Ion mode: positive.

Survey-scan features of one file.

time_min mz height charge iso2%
16.67 834.617 3.4e1 - -
16.68 617.471 1.0e2 - -
16.68 421.349 6.2e1 - -
16.68 420.367 5.3e1 - -
16.68 577.397 4.7e1 - -
16.68 711.614 4.0e1 - -
16.68 565.441 3.9e1 - -
16.69 562.530 1.2e2 - -
16.69 437.380 1.0e2 - -
16.69 507.453 9.8e1 - -
16.69 481.439 9.8e1 - -
16.69 659.532 8.9e1 - -
16.69 805.569 7.1e1 - -
16.69 381.322 6.0e1 - -
16.70 628.534 1.1e2 - -
16.70 415.302 9.9e1 - -
16.70 560.505 9.6e1 - -
16.70 837.600 4.5e1 - -
16.70 658.634 4.2e1 - -
16.71 261.148 1.0e2 - -
16.71 449.380 9.6e1 - -
16.71 783.586 9.6e1 - -
16.71 634.624 9.2e1 - -
16.71 642.559 9.2e1 - -
16.71 491.427 8.5e1 - -
16.71 476.406 7.0e1 - -
16.71 446.349 6.8e1 - -
16.71 411.356 6.7e1 - -
16.71 385.296 4.7e1 - -
16.71 113.133 4.3e1 - -
16.71 664.481 3.8e1 - -
16.71 548.512 1.1e2 - -
16.71 463.398 1.1e2 - -
16.71 475.393 9.3e1 - -
16.71 648.643 8.1e1 - -
16.71 504.443 7.4e1 - -
16.71 425.380 6.1e1 - -
16.71 412.389 4.5e1 - -
16.71 429.330 4.1e1 - -
16.71 490.345 3.2e1 - -
16.72 517.430 9.2e1 - -
16.72 672.537 8.8e1 - -
16.72 397.341 8.7e1 - -
16.72 631.552 8.7e1 - -
16.72 469.410 7.9e1 - -
16.72 433.351 5.2e1 - -
16.72 384.346 3.3e1 - -
16.73 554.556 9.2e1 - -
16.73 521.480 8.6e1 - -
16.73 633.578 7.4e1 - -
16.73 699.605 6.8e1 - -
16.73 511.496 5.8e1 - -
16.73 434.368 5.5e1 - -
16.73 758.608 3.5e1 - -
16.74 509.476 1.0e2 - -
16.74 461.378 8.8e1 - -
16.74 443.335 8.3e1 - -
16.74 584.492 8.1e1 - -
16.74 540.542 7.9e1 - -
16.74 499.405 7.8e1 - -
16.74 635.603 7.7e1 - -
16.74 457.350 6.6e1 - -
16.74 514.431 5.9e1 - -
16.74 470.465 3.9e1 - -
16.75 512.420 1.3e2 - -
16.75 487.377 1.2e2 - -
16.75 630.598 8.9e1 - -
16.75 591.557 8.6e1 - -
16.75 421.354 6.1e1 - -
16.75 681.578 4.6e1 - -
16.75 674.495 4.1e1 - -
16.75 679.455 3.7e1 - -
16.76 577.532 1.1e2 - -
16.76 646.607 1.1e2 - -
16.76 545.469 1.0e2 - -
16.76 380.331 7.5e1 - -
16.76 497.470 6.1e1 - -
16.76 516.446 5.8e1 - -
16.76 355.292 5.7e1 - -
16.76 420.361 5.4e1 - -
16.76 733.562 4.7e1 - -
16.76 621.423 4.2e1 - -
16.77 536.505 1.2e2 - -
16.77 526.534 6.2e1 - -
16.77 704.555 5.6e1 - -
16.77 448.381 5.6e1 - -
16.77 924.281 5.4e1 - -
16.77 654.220 4.2e1 - -
16.77 365.294 3.3e1 - -
16.77 523.490 1.0e2 - -
16.77 560.512 1.0e2 - -
16.77 584.502 1.0e2 - -
16.77 535.490 1.0e2 - -
16.77 443.340 9.3e1 - -
16.77 517.447 9.1e1 - -
16.77 394.338 8.4e1 - -
16.77 673.570 8.3e1 - -
16.77 144.982 8.0e1 - -
16.77 479.436 7.3e1 - -
16.77 408.365 7.2e1 - -
